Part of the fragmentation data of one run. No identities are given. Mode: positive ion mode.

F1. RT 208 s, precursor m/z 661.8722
tall at m/z 245.0988.
medium at m/z 583.3232 496.3102 397.2383 246.1021.
short at m/z 593.3661 584.3268 497.3125 472.2860 468.3149 455.2622 427.2645 398.2412 369.2414 360.1840 355.1526 342.1725 298.1655 297.1778 296.1855 263.1255 244.1150 242.1356 230.0972 229.1391 227.0875 199.0897 197.1104 183.1299 148.0381 120.0546 86.0657 70.0320.

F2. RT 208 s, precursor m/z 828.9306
tall at m/z 341.1731.
medium at m/z 673.3392 644.3396 526.2670 434.1982 342.1761 244.1148 226.1035.
short at m/z 675.3429 674.3436 645.3429 616.3445 531.2540 527.2707 488.2457 436.2507 435.2013 408.2532 406.2025 395.2229 343.1774 326.1979 323.1620 245.1142 229.1392 209.0759 198.1058 183.1304 120.0552 115.0599.

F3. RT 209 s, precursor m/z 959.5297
tall at m/z 627.3504 383.2220.
medium at m/z 959.5298 628.3544 577.3008 430.2286 384.2256 333.1719 305.1752 286.1648 229.1392 142.0993.
short at m/z 790.4171 731.3785 629.3566 578.3047 549.3043 548.2703 530.2952 399.1970 334.1755 245.1134 217.1171 155.0591.

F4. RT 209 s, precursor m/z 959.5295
tall at m/z 383.2217.
medium at m/z 959.5275 628.3531 627.3506 577.3015 548.2704 430.2284 384.2251 360.1839 333.1715 305.1753 286.1645 245.1134 229.1392 142.0993.
short at m/z 792.3970 790.4161 771.4432 731.3771 629.3555 578.3035 549.3024 530.2952 399.1968 385.2262 365.2109 334.1747 326.1617 306.1794 263.1263 244.1149 230.1426 227.0875 217.1169 155.0594.

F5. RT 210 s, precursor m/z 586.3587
tall at m/z 263.1256.
medium at m/z 586.3591 324.2177 264.1289 211.1271 183.1300 70.0321.
short at m/z 376.2153 360.1833 310.0722 306.2068 283.0959 255.0984 229.1387 227.1012 217.1172 212.1300 184.1336 155.0596 86.0658.

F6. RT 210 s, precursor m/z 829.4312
tall at m/z 341.1731.
medium at m/z 673.3393 645.3431 644.3421 526.2659 443.2221 434.1986 360.1837 342.1758 244.1148 229.1387 226.1028.
short at m/z 827.4626 674.3423 616.3477 531.2546 527.2734 488.2477 436.2515 435.2007 406.2007 395.2232 326.1969 323.1613 263.1265 245.1048 230.0970 227.0880 215.1224 211.1268 209.0756 198.1053 183.1297 120.0546 115.0595 70.0317.

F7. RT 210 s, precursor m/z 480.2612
tall at m/z 395.2598 360.1831 296.1852 263.1258 197.1106 169.1132 142.0993 70.0319.
medium at m/z 410.2023 409.2022 399.1949 393.2423 381.2043 367.2625 361.1847 333.1722 310.1290 305.1743 297.1906 292.1178 264.1264 245.1144 229.1392 227.0874 217.1165 189.0684 185.0738 183.1302 140.0467 120.0540 116.0449.
short at m/z 396.2638 326.1958 155.0593 110.0432 86.0662.

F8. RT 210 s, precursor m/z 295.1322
tall at m/z 120.0548.
medium at m/z 222.1125 130.0401 113.0069.
short at m/z 293.0800 223.1178 211.1272 205.0838 185.0510 183.1272 162.0322 148.0527 131.0462 121.0589 106.0361 103.0254 85.0085.

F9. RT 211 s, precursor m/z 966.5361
tall at m/z 360.1839.
medium at m/z 508.2741 409.2026 361.1869 263.1262.
short at m/z 607.3448 509.2773 480.2784 459.2564 410.2059 381.2066.

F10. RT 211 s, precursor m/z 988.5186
tall at m/z 988.5162.
short at m/z 986.5311 961.4567 960.4530 945.4877 944.4916 842.4527 841.4474 726.4208 607.3444 509.2792 508.2733 483.2959 482.2938 480.2783 409.2032 365.2106 362.1895 361.1862 360.1837 337.2125 326.1960 263.1265 244.1145 230.0985 229.1386 211.1259.

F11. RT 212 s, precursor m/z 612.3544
tall at m/z 583.3231 344.1731 227.0872 199.1257 171.1288.
medium at m/z 584.3247 555.3294 486.2676 475.2402 472.2888 456.2637 455.2614 427.2661 358.2044 345.1761 342.1723 326.1615 298.2010 296.1857 287.1393 259.1413 245.1023 241.1756 230.0997 229.1381 229.1024 228.0903 217.1176 200.1296 199.0895 197.1105 174.0458 142.0990 120.0542 72.0478 70.0318.

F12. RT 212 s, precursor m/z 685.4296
tall at m/z 441.3015 245.1138 231.1545 211.1272 183.1298.
medium at m/z 685.4290 568.3471 511.3007 510.8003 455.2612 442.3058 404.7206 342.1722 324.2185 229.1386 217.1167 213.1427 212.1296 185.1454 86.0658 70.0320.
short at m/z 588.3737 569.3515 567.8468 567.3441 462.2706 461.2647 456.2643 427.2630 358.2051 343.1761 325.2210 246.1175 232.1582 184.1331 120.0549.

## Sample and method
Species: Staphylococcus sp.
MS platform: impact HD
Preparation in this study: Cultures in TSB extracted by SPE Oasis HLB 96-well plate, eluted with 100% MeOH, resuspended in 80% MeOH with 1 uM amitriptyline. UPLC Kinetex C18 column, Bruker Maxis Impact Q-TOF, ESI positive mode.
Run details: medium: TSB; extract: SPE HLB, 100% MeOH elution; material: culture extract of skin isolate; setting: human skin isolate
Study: Human Skin Microbiome Isolates
